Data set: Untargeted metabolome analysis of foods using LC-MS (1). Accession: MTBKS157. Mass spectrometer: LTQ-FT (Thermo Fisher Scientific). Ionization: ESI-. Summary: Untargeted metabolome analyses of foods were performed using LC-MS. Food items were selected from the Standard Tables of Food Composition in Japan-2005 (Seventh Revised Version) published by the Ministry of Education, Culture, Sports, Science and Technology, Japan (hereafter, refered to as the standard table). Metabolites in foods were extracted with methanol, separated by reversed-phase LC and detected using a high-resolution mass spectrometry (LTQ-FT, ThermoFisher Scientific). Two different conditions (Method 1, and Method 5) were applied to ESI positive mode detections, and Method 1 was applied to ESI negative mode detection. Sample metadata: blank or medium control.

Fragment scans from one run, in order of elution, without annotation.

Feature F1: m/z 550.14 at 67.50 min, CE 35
peaks:
- [454.22, 100]
- [219.90, 62]
- [514.32, 50]
- [513.70, 38]
- [512.30, 26]
- [504.19, 17]
- [506.10, 15]
- [503.44, 14]
- [476.39, 10]
- [531.21, 9]
- [478.33, 7]
- [201.82, 7]
- [492.33, 6]
- [505.00, 6]
- [527.29, 6]
- [327.35, 5]
- [166.74, 4]
- [535.57, 3]

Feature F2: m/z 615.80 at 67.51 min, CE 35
peaks:
- [569.29, 100]
- [606.55, 73]
- [611.82, 58]
- [585.74, 38]
- [597.40, 31]
- [572.11, 26]
- [598.40, 24]
- [474.17, 23]
- [503.43, 23]
- [580.13, 19]
- [552.48, 18]
- [570.12, 18]
- [520.07, 18]
- [566.68, 18]
- [468.96, 17]
- [523.37, 17]
- [351.17, 16]
- [542.60, 16]

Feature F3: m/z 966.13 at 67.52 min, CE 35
peaks:
- [806.10, 100]
- [943.56, 20]
- [748.02, 19]
- [942.71, 18]
- [638.14, 13]
- [839.79, 11]
- [933.78, 11]
- [920.04, 7]
- [906.01, 6]
- [921.85, 6]
- [893.70, 5]
- [897.93, 4]
- [929.56, 4]
- [792.89, 4]
- [551.59, 4]
- [846.07, 3]
- [891.84, 2]

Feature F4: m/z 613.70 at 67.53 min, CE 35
peaks:
- [567.51, 100]
- [596.18, 92]
- [595.17, 43]
- [581.42, 42]
- [586.06, 34]
- [529.89, 21]
- [264.04, 16]
- [613.36, 16]
- [455.04, 14]
- [241.68, 14]
- [421.38, 13]
- [467.22, 11]
- [542.29, 11]
- [568.31, 10]
- [380.08, 10]
- [328.85, 10]
- [526.25, 9]
- [569.93, 9]

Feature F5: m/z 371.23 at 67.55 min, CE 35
peaks:
- [353.24, 100]
- [335.27, 9]
- [325.26, 8]
- [327.24, 6]
- [309.28, 5]
- [355.16, 4]
- [333.23, 3]
- [239.27, 3]
- [343.40, 3]
- [339.48, 3]
- [285.02, 3]
- [229.29, 2]
- [337.35, 2]
- [326.24, 2]
- [257.26, 2]
- [352.14, 2]
- [303.59, 2]

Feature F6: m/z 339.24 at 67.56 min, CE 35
peaks:
- [321.25, 100]
- [323.33, 15]
- [295.29, 10]
- [182.92, 9]
- [321.92, 6]
- [311.54, 4]
- [303.29, 3]
- [271.50, 2]
- [255.16, 2]

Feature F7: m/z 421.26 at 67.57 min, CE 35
peaks:
- [357.35, 100]
- [385.39, 81]
- [403.33, 79]
- [375.07, 70]
- [325.27, 46]
- [339.37, 25]
- [228.85, 22]
- [329.28, 22]
- [377.52, 22]
- [341.37, 14]
- [255.22, 14]
- [358.96, 11]
- [379.32, 11]
- [417.53, 10]
- [386.16, 10]
- [349.50, 10]
- [238.82, 9]
- [395.16, 9]

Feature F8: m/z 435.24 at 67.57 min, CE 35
peaks:
- [417.02, 100]
- [400.04, 99]
- [416.33, 93]
- [389.31, 75]
- [339.04, 72]
- [355.46, 59]
- [417.78, 54]
- [390.43, 52]
- [397.68, 48]
- [371.48, 44]
- [286.04, 36]
- [377.20, 35]
- [242.70, 33]
- [307.40, 31]
- [321.37, 30]
- [331.64, 23]
- [343.48, 23]
- [353.42, 22]

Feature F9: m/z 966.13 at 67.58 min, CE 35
peaks:
- [805.96, 100]
- [947.93, 48]
- [666.30, 27]
- [928.91, 26]
- [869.38, 8]
- [923.56, 7]

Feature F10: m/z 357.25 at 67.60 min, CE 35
peaks:
- [339.25, 100]
- [341.19, 19]
- [323.30, 15]
- [271.37, 4]
- [299.26, 4]
- [295.14, 4]
- [185.24, 3]
- [321.35, 3]
- [311.12, 3]
- [229.34, 2]
- [267.10, 2]
- [313.20, 2]
- [283.43, 2]

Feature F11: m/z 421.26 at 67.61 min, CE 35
peaks:
- [357.24, 100]
- [375.19, 61]
- [377.03, 39]
- [339.33, 30]
- [325.38, 24]
- [337.35, 23]
- [321.59, 20]
- [403.19, 17]
- [378.24, 15]
- [353.00, 13]
- [349.38, 12]
- [386.56, 12]
- [385.21, 12]
- [372.69, 11]
- [178.68, 10]
- [375.94, 10]
- [403.97, 9]
- [327.11, 9]

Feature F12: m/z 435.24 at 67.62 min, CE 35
peaks:
- [416.83, 100]
- [389.07, 92]
- [287.10, 54]
- [362.37, 30]
- [317.57, 27]
- [338.93, 27]
- [347.13, 26]
- [399.01, 26]
- [417.83, 21]
- [429.04, 19]
- [400.40, 18]
- [325.13, 17]
- [390.37, 15]
- [288.07, 14]
- [305.04, 14]
- [413.50, 14]
- [345.11, 13]
- [353.09, 13]

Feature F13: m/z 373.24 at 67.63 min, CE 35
peaks:
- [357.09, 100]
- [355.36, 57]
- [337.24, 11]
- [327.32, 9]
- [286.13, 3]
- [243.20, 3]
- [358.16, 2]
- [311.38, 2]

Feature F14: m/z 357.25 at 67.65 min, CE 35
peaks:
- [339.26, 100]
- [341.19, 21]
- [323.26, 9]
- [285.12, 6]
- [321.17, 5]
- [271.24, 5]
- [310.97, 5]
- [341.90, 4]
- [295.31, 4]
- [313.11, 4]
- [229.26, 3]
- [283.28, 3]
- [201.01, 3]
- [299.38, 3]
- [269.07, 3]
- [297.23, 3]
- [338.27, 2]
- [216.95, 2]

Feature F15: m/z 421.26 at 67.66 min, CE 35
peaks:
- [375.03, 100]
- [339.23, 65]
- [402.89, 52]
- [385.49, 45]
- [403.61, 42]
- [325.41, 38]
- [229.29, 37]
- [357.28, 28]
- [376.49, 26]
- [166.99, 19]
- [327.18, 18]
- [384.33, 16]
- [415.45, 16]
- [353.05, 15]
- [399.89, 14]
- [299.39, 13]
- [345.35, 11]
- [349.89, 11]

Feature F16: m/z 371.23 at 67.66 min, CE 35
peaks:
- [353.30, 100]
- [335.26, 6]
- [355.27, 6]
- [327.28, 5]
- [325.12, 3]
- [227.18, 2]
- [215.35, 2]

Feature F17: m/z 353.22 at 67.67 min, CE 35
peaks:
- [335.25, 100]
- [309.31, 14]
- [337.26, 13]
- [259.25, 10]
- [281.21, 7]
- [317.10, 5]
- [241.38, 5]
- [195.22, 4]
- [291.41, 2]
- [257.17, 2]
- [297.16, 2]

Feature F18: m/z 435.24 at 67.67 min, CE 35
peaks:
- [321.35, 100]
- [400.10, 90]
- [417.07, 82]
- [391.24, 78]
- [353.25, 63]
- [388.98, 54]
- [418.97, 36]
- [285.27, 28]
- [335.31, 28]
- [287.03, 27]
- [426.07, 21]
- [371.26, 19]
- [339.08, 18]
- [243.40, 18]
- [392.31, 16]
- [237.41, 15]
- [244.98, 15]
- [215.13, 13]

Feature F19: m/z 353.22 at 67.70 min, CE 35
peaks:
- [335.23, 100]
- [337.37, 15]
- [309.06, 7]
- [259.35, 6]
- [338.41, 5]
- [307.06, 5]
- [317.37, 4]
- [241.18, 3]
- [311.44, 3]
- [257.45, 3]
- [283.29, 2]
- [267.37, 2]
- [265.21, 2]
- [187.10, 2]
- [237.08, 2]
- [286.27, 2]

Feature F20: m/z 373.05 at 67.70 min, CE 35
peaks:
- [357.17, 100]
- [355.32, 25]
- [354.31, 7]
- [327.24, 6]
- [337.33, 4]
- [329.23, 2]

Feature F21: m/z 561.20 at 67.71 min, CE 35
peaks:
- [542.89, 100]
- [552.26, 52]
- [514.75, 44]
- [403.47, 42]
- [523.44, 37]
- [499.39, 32]
- [492.89, 27]
- [515.42, 26]
- [432.97, 23]
- [432.32, 20]
- [516.46, 20]
- [375.38, 18]
- [473.88, 16]
- [536.94, 16]
- [372.26, 16]
- [471.64, 15]
- [525.51, 14]
- [543.51, 14]

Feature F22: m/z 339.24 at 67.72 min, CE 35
peaks:
- [321.31, 100]
- [295.04, 15]
- [303.36, 7]
- [323.40, 5]
- [241.07, 4]
- [243.77, 4]
- [209.13, 3]
- [297.02, 3]
- [293.09, 2]
- [291.28, 2]
- [259.27, 2]

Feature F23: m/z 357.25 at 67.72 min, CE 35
peaks:
- [339.27, 100]
- [341.17, 31]
- [310.85, 8]
- [323.37, 5]
- [313.11, 4]
- [299.41, 3]
- [295.43, 3]
- [285.33, 2]
- [199.11, 2]

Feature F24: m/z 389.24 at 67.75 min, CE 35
peaks:
- [371.22, 100]
- [343.10, 46]
- [344.90, 19]
- [289.26, 15]
- [199.14, 11]
- [275.39, 11]
- [339.40, 10]
- [215.37, 9]
- [247.38, 9]
- [353.71, 8]
- [328.15, 8]
- [205.18, 7]
- [346.07, 7]
- [187.07, 7]
- [373.46, 6]
- [303.26, 6]
- [357.30, 6]
- [229.00, 5]

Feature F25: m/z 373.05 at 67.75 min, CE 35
peaks:
- [357.09, 100]
- [355.38, 24]
- [354.27, 11]
- [327.12, 4]
- [337.37, 3]
- [329.28, 2]

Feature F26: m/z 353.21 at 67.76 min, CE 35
peaks:
- [335.27, 100]
- [337.25, 16]
- [309.23, 6]
- [306.93, 6]
- [317.48, 6]
- [336.48, 5]
- [259.26, 4]
- [291.58, 4]
- [311.27, 3]
- [308.35, 3]
- [281.23, 2]
- [257.42, 2]
- [267.23, 2]
- [285.31, 2]
- [295.28, 2]

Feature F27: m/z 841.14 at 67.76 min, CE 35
peaks:
- [823.52, 100]
- [818.46, 71]
- [683.23, 37]
- [514.11, 23]
- [826.08, 21]
- [537.39, 17]
- [773.69, 15]
- [677.53, 10]
- [767.11, 8]
- [804.05, 7]
- [628.66, 6]
- [794.37, 5]
- [712.58, 3]
- [303.25, 3]

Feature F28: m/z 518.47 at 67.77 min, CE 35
peaks:
- [482.16, 100]
- [437.22, 60]
- [500.11, 58]
- [480.07, 56]
- [446.24, 44]
- [405.00, 36]
- [483.10, 35]
- [473.58, 33]
- [500.72, 30]
- [456.15, 30]
- [509.12, 29]
- [318.41, 26]
- [488.20, 25]
- [472.23, 24]
- [298.79, 22]
- [487.21, 21]
- [313.21, 21]
- [490.59, 18]

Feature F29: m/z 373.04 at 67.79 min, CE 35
peaks:
- [357.13, 100]
- [355.32, 34]
- [354.36, 12]
- [336.20, 5]
- [327.35, 5]
- [326.74, 4]
- [337.34, 3]
- [363.58, 2]
- [344.74, 2]

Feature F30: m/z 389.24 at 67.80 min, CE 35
peaks:
- [371.21, 100]
- [343.22, 34]
- [353.28, 30]
- [345.07, 15]
- [372.30, 14]
- [289.31, 12]
- [246.97, 12]
- [315.36, 9]
- [143.22, 9]
- [261.43, 8]
- [293.09, 8]
- [275.29, 8]
- [321.14, 7]
- [346.06, 6]
- [199.17, 6]
- [204.98, 6]
- [373.40, 5]
- [231.44, 5]

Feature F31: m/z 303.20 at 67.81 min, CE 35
peaks:
- [285.21, 100]
- [254.92, 2]
- [287.36, 2]

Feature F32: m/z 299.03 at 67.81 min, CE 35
peaks:
- [283.14, 100]
- [281.23, 19]
- [255.24, 11]
- [280.40, 8]
- [263.06, 4]
- [237.25, 4]
- [254.32, 3]
- [253.21, 3]
- [239.35, 3]

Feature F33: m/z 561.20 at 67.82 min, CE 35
peaks:
- [543.43, 100]
- [542.62, 60]
- [551.99, 56]
- [515.35, 38]
- [525.32, 34]
- [447.39, 27]
- [532.74, 23]
- [523.15, 21]
- [404.36, 21]
- [465.03, 21]
- [202.34, 19]
- [473.10, 14]
- [324.04, 13]
- [351.23, 13]
- [516.80, 12]
- [514.42, 12]
- [446.14, 12]
- [340.92, 12]

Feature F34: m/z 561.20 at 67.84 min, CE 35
peaks:
- [514.79, 100]
- [543.03, 38]
- [542.41, 34]
- [515.65, 32]
- [465.40, 22]
- [538.30, 20]
- [525.03, 19]
- [517.61, 19]
- [473.68, 17]
- [518.37, 16]
- [432.69, 14]
- [390.07, 12]
- [459.74, 10]
- [502.59, 10]
- [551.45, 10]
- [412.02, 10]
- [560.81, 9]
- [375.28, 9]

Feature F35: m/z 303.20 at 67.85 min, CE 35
peaks:
- [285.20, 100]
- [287.27, 8]
- [259.20, 3]

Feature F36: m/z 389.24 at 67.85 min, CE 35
peaks:
- [371.36, 100]
- [343.12, 25]
- [353.25, 17]
- [327.46, 16]
- [293.14, 13]
- [185.20, 12]
- [289.33, 10]
- [299.14, 10]
- [359.28, 10]
- [303.31, 9]
- [309.51, 8]
- [261.37, 8]
- [259.18, 8]
- [361.04, 7]
- [253.01, 7]
- [143.26, 7]
- [330.81, 7]
- [255.13, 5]

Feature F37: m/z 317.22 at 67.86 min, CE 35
peaks:
- [299.24, 100]
- [301.32, 5]
- [237.31, 4]
- [281.11, 3]
- [147.00, 3]
- [273.18, 2]
- [271.01, 2]

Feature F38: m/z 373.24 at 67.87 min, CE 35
peaks:
- [357.13, 100]
- [355.34, 57]
- [327.20, 12]
- [337.34, 8]
- [273.20, 2]
- [329.19, 2]
- [345.01, 2]
- [257.39, 2]

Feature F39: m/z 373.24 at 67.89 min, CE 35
peaks:
- [357.06, 100]
- [355.28, 37]
- [337.07, 12]
- [327.25, 9]
- [313.35, 6]
- [329.23, 4]
- [315.30, 3]
- [309.32, 3]

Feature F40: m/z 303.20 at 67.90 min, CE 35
peaks:
- [285.20, 100]
- [287.29, 3]

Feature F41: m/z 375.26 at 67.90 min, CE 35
peaks:
- [357.24, 100]
- [359.04, 68]
- [329.08, 15]
- [307.13, 13]
- [339.53, 13]
- [331.25, 11]
- [343.20, 11]
- [261.35, 11]
- [340.98, 10]
- [338.90, 9]
- [317.74, 9]
- [358.09, 8]
- [275.15, 6]
- [247.33, 5]
- [347.01, 4]
- [359.95, 4]
- [287.73, 4]
- [315.18, 4]

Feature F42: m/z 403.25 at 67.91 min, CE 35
peaks:
- [385.34, 100]
- [357.00, 86]
- [367.27, 42]
- [384.51, 37]
- [339.21, 36]
- [357.64, 34]
- [355.43, 28]
- [358.86, 27]
- [383.40, 26]
- [271.32, 22]
- [284.02, 16]
- [210.95, 15]
- [218.19, 13]
- [333.27, 13]
- [308.04, 13]
- [340.15, 12]
- [259.84, 12]
- [388.14, 10]

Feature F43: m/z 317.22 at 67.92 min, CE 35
peaks:
- [299.33, 100]
- [270.97, 4]
- [301.23, 2]

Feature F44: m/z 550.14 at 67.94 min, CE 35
peaks:
- [454.19, 100]
- [514.26, 60]
- [219.86, 48]
- [504.38, 38]
- [503.55, 26]
- [532.27, 11]
- [512.30, 11]
- [458.15, 10]
- [531.37, 10]
- [505.15, 9]
- [201.76, 8]
- [335.07, 8]
- [533.29, 6]
- [535.91, 5]
- [488.17, 5]
- [492.95, 5]
- [308.85, 5]
- [424.45, 4]

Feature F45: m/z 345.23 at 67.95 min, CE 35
peaks:
- [327.25, 100]
- [309.36, 18]
- [283.18, 12]
- [328.05, 8]
- [265.28, 7]
- [249.38, 6]
- [300.97, 5]
- [281.14, 5]
- [255.29, 5]
- [311.24, 4]
- [303.23, 3]
- [298.87, 3]
- [267.28, 3]
- [177.15, 2]
- [223.26, 2]
- [319.20, 2]
- [301.94, 2]

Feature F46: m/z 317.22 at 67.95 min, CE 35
peaks:
- [299.29, 100]
- [301.21, 4]
- [273.21, 4]
- [270.89, 3]
- [255.20, 2]
- [281.19, 2]

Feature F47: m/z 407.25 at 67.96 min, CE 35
peaks:
- [389.36, 100]
- [311.05, 95]
- [292.98, 23]
- [343.28, 20]
- [311.96, 10]
- [371.17, 10]
- [390.34, 8]
- [345.27, 7]
- [363.13, 7]
- [361.13, 7]
- [372.21, 6]
- [388.59, 6]
- [329.27, 6]
- [377.54, 4]
- [339.45, 3]
- [330.02, 3]
- [325.18, 3]
- [353.12, 3]

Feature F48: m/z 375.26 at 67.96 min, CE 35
peaks:
- [357.22, 100]
- [359.14, 18]
- [331.24, 9]
- [315.18, 9]
- [343.29, 7]
- [339.58, 5]
- [329.20, 5]
- [341.38, 4]
- [287.26, 4]
- [301.07, 4]
- [358.13, 3]
- [314.02, 3]
- [217.13, 3]
- [246.11, 3]
- [361.25, 3]
- [285.86, 3]

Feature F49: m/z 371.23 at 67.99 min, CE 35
peaks:
- [353.30, 100]
- [309.33, 10]
- [233.15, 8]
- [335.23, 7]
- [355.32, 6]
- [327.19, 5]
- [339.47, 4]
- [324.99, 4]
- [271.33, 4]
- [313.27, 4]
- [299.06, 3]
- [257.26, 3]
- [277.40, 2]

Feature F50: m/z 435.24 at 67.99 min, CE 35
peaks:
- [417.22, 100]
- [389.07, 81]
- [400.29, 67]
- [418.21, 63]
- [399.30, 50]
- [335.15, 31]
- [426.45, 20]
- [306.06, 19]
- [367.00, 16]
- [339.47, 16]
- [415.40, 15]
- [330.02, 14]
- [428.96, 13]
- [295.14, 10]
- [353.43, 10]
- [346.96, 8]
- [377.79, 8]
- [333.15, 8]

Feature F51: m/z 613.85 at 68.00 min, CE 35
peaks:
- [595.26, 100]
- [577.93, 37]
- [517.37, 23]
- [568.20, 20]
- [596.28, 19]
- [545.68, 16]
- [553.95, 13]
- [518.12, 13]
- [431.93, 11]
- [205.03, 11]
- [613.47, 9]
- [593.04, 9]
- [502.33, 8]
- [499.27, 8]
- [522.26, 8]
- [197.10, 7]
- [567.10, 7]
- [576.44, 6]

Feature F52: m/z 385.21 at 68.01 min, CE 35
peaks:
- [367.25, 100]
- [339.22, 16]
- [349.14, 10]
- [327.20, 6]
- [311.38, 6]
- [341.24, 6]
- [353.29, 5]
- [323.12, 4]
- [273.28, 4]
- [259.39, 3]
- [290.97, 3]
- [315.42, 3]
- [253.26, 3]
- [297.25, 2]
- [358.48, 2]
- [283.24, 2]
- [301.13, 2]

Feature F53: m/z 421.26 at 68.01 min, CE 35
peaks:
- [357.37, 100]
- [339.38, 72]
- [375.07, 67]
- [403.60, 42]
- [377.10, 42]
- [402.80, 39]
- [386.43, 35]
- [385.26, 35]
- [145.16, 32]
- [405.07, 30]
- [394.13, 28]
- [325.35, 20]
- [329.34, 18]
- [414.52, 15]
- [273.36, 15]
- [377.90, 14]
- [263.31, 12]
- [321.29, 11]

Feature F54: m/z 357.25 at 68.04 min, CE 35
peaks:
- [339.26, 100]
- [341.38, 17]
- [311.08, 10]
- [313.26, 9]
- [323.43, 8]
- [229.15, 7]
- [271.28, 6]
- [321.43, 5]
- [297.39, 5]
- [295.11, 4]
- [299.40, 4]
- [243.28, 4]
- [325.55, 3]
- [213.90, 2]
- [270.19, 2]
- [266.89, 2]
- [315.33, 2]
- [312.14, 2]

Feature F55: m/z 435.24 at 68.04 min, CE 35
peaks:
- [400.12, 100]
- [417.66, 49]
- [416.83, 40]
- [348.34, 28]
- [339.24, 28]
- [389.72, 24]
- [392.07, 23]
- [335.46, 17]
- [336.92, 17]
- [321.34, 16]
- [247.20, 14]
- [304.88, 14]
- [401.51, 14]
- [390.68, 11]
- [388.84, 11]
- [285.12, 10]
- [351.17, 10]
- [297.17, 8]

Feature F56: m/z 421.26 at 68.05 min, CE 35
peaks:
- [357.18, 100]
- [375.30, 62]
- [374.68, 30]
- [339.27, 30]
- [385.15, 19]
- [365.30, 18]
- [336.90, 17]
- [358.07, 17]
- [377.32, 17]
- [325.34, 17]
- [206.93, 15]
- [306.10, 14]
- [353.30, 10]
- [329.45, 9]
- [257.13, 9]
- [195.35, 9]
- [341.48, 9]
- [319.91, 8]

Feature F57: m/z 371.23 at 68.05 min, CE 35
peaks:
- [353.22, 100]
- [335.18, 10]
- [325.17, 5]
- [337.24, 5]
- [311.12, 4]
- [355.46, 3]
- [201.10, 3]
- [215.20, 2]
- [185.05, 2]
- [277.32, 2]

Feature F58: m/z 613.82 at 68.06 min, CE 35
peaks:
- [595.11, 100]
- [567.09, 74]
- [582.19, 55]
- [590.30, 35]
- [257.33, 33]
- [569.58, 32]
- [499.39, 28]
- [455.36, 27]
- [349.22, 27]
- [568.21, 25]
- [583.38, 22]
- [518.29, 17]
- [521.51, 17]
- [284.17, 17]
- [479.00, 16]
- [546.22, 14]
- [517.04, 14]
- [561.38, 13]

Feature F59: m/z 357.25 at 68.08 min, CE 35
peaks:
- [339.28, 100]
- [341.31, 15]
- [323.35, 13]
- [311.09, 10]
- [313.17, 6]
- [321.29, 4]
- [243.23, 3]
- [285.10, 3]
- [299.53, 3]
- [297.20, 2]
- [263.13, 2]
- [215.09, 2]
- [257.41, 2]

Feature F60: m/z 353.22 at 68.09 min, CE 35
peaks:
- [335.31, 100]
- [337.23, 10]
- [259.22, 6]
- [310.17, 5]
- [317.17, 4]
- [309.26, 4]
- [336.50, 3]
- [283.35, 3]
- [307.08, 3]
- [229.17, 3]
- [277.47, 2]
- [281.20, 2]
- [314.92, 2]

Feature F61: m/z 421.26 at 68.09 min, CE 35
peaks:
- [374.98, 100]
- [403.08, 99]
- [357.38, 74]
- [289.23, 55]
- [339.46, 54]
- [412.22, 44]
- [386.29, 40]
- [377.87, 36]
- [354.34, 30]
- [405.75, 23]
- [206.86, 23]
- [389.40, 14]
- [364.97, 14]
- [213.24, 14]
- [200.92, 12]
- [347.76, 11]
- [375.61, 10]
- [275.25, 10]

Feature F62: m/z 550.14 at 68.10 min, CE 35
peaks:
- [219.86, 100]
- [454.28, 79]
- [514.18, 77]
- [503.80, 26]
- [382.94, 23]
- [531.87, 21]
- [461.56, 12]
- [505.99, 11]
- [201.80, 11]
- [493.12, 9]
- [328.04, 9]
- [532.76, 9]
- [397.23, 8]
- [504.96, 7]
- [512.44, 7]
- [317.29, 6]
- [550.00, 6]
- [513.35, 6]

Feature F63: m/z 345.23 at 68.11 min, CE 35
peaks:
- [327.23, 100]
- [283.34, 14]
- [309.12, 14]
- [311.37, 6]
- [267.15, 6]
- [301.02, 6]
- [285.20, 5]
- [281.06, 4]
- [265.18, 4]
- [328.07, 4]
- [299.74, 4]
- [268.09, 3]
- [310.16, 2]
- [167.02, 2]
- [227.15, 2]

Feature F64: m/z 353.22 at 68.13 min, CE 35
peaks:
- [335.21, 100]
- [337.30, 13]
- [259.27, 12]
- [321.49, 8]
- [291.55, 4]
- [255.27, 4]
- [307.18, 4]
- [213.16, 3]
- [317.28, 3]

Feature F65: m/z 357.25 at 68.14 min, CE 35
peaks:
- [339.33, 100]
- [341.21, 18]
- [311.21, 10]
- [323.34, 9]
- [313.19, 5]
- [321.26, 4]
- [297.21, 3]
- [347.51, 3]
- [269.50, 2]
- [329.75, 2]

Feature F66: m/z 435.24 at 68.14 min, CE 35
peaks:
- [417.06, 100]
- [400.15, 59]
- [389.00, 37]
- [391.17, 31]
- [371.18, 31]
- [353.29, 30]
- [335.63, 27]
- [272.32, 17]
- [325.43, 16]
- [377.30, 15]
- [285.17, 11]
- [304.99, 10]
- [419.10, 10]
- [287.26, 9]
- [191.25, 9]
- [376.06, 9]
- [339.40, 9]
- [401.29, 8]

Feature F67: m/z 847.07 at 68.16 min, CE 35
peaks:
- [778.73, 100]
- [831.07, 79]
- [824.37, 72]
- [812.39, 72]
- [677.62, 64]
- [766.58, 57]
- [800.75, 52]
- [828.84, 49]
- [818.61, 46]
- [844.89, 43]
- [765.57, 42]
- [810.45, 35]
- [309.08, 29]
- [496.03, 19]
- [719.86, 19]
- [457.34, 16]
- [744.03, 10]

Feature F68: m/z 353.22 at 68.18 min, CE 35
peaks:
- [335.35, 100]
- [337.28, 10]
- [259.20, 9]
- [309.32, 7]
- [317.18, 5]
- [319.24, 3]
- [269.19, 3]
- [268.37, 2]
- [257.17, 2]
- [307.01, 2]
- [254.97, 2]
- [293.15, 2]

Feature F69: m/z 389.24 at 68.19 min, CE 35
peaks:
- [371.21, 100]
- [343.04, 31]
- [345.14, 25]
- [353.31, 24]
- [317.15, 16]
- [327.05, 14]
- [315.27, 13]
- [247.16, 11]
- [205.08, 11]
- [356.08, 11]
- [237.04, 10]
- [275.39, 10]
- [295.39, 10]
- [243.19, 9]
- [282.22, 9]
- [372.82, 9]
- [370.20, 9]
- [352.33, 8]

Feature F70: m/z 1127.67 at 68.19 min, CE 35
peaks:
- [864.94, 100]
- [1112.23, 74]
- [815.28, 44]
- [957.27, 31]
- [1032.68, 27]

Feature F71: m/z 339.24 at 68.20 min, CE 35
peaks:
- [321.29, 100]
- [323.28, 23]
- [295.17, 8]
- [303.26, 7]
- [253.15, 6]
- [312.31, 4]
- [321.92, 4]
- [183.05, 3]
- [311.42, 2]
- [239.31, 2]
- [295.92, 2]
- [282.41, 2]

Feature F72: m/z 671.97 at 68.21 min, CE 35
peaks:
- [653.65, 100]
- [636.45, 50]
- [642.04, 39]
- [626.05, 36]
- [655.75, 34]
- [672.30, 28]
- [603.78, 26]
- [313.24, 23]
- [396.27, 22]
- [634.17, 18]
- [385.59, 18]
- [615.23, 16]
- [441.21, 15]
- [391.42, 15]
- [587.25, 13]
- [649.80, 12]
- [297.09, 12]
- [379.25, 11]

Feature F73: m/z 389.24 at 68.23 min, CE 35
peaks:
- [371.18, 100]
- [343.14, 38]
- [371.83, 20]
- [345.13, 17]
- [327.30, 14]
- [247.23, 10]
- [253.04, 9]
- [353.45, 8]
- [341.34, 8]
- [345.99, 8]
- [293.09, 7]
- [311.17, 7]
- [257.16, 7]
- [261.27, 7]
- [289.16, 6]
- [287.42, 6]
- [344.20, 6]
- [331.19, 5]

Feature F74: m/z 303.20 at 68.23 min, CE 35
peaks:
- [285.22, 100]
